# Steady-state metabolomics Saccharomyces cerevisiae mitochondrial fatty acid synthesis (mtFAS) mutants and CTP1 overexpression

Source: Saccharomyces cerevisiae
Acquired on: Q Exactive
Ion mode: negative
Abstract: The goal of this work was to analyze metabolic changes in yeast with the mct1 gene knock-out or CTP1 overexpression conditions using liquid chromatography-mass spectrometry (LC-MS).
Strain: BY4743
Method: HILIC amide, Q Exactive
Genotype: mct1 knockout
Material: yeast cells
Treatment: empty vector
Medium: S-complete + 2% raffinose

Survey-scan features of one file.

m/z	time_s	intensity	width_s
147.030	624	5.3e6	2
117.020	624	4.7e6	3
71.014	624	2.8e6	1
134.018	625	3.0e6	2
115.004	625	1.3e7	1
106.041	625	5.6e6	1
85.004	625	3.4e6	2
85.005	626	2.7e6	2
93.010	626	2.1e6	7
71.014	627	8.5e6	1
134.018	627	7.9e6	2
147.030	627	5.9e6	1
117.020	627	4.9e6	1
89.025	627	3.3e6	1
134.895	627	3.1e6	3
129.020	627	2.5e6	1
72.993	627	2.3e6	1
454.193	627	5.7e6	1
287.054	627	4.7e6	2
696.144	627	3.7e6	1
71.014	628	6.0e6	1
117.020	628	3.5e6	1
147.030	628	3.2e6	1
89.025	628	2.6e6	1
147.030	630	2.5e6	2
71.014	631	1.0e7	2
89.025	631	4.2e6	2
117.020	631	3.6e6	2
106.041	631	3.0e6	1
72.993	631	2.6e6	3
164.039	631	6.0e6	2
106.041	632	5.9e6	1
118.051	633	1.6e7	7
133.018	633	1.5e7	22
89.025	633	4.1e6	7
258.182	634	2.6e6	12
289.018	636	2.2e6	10
106.041	637	4.2e6	1
164.039	637	9.8e6	12
134.018	637	8.7e6	33
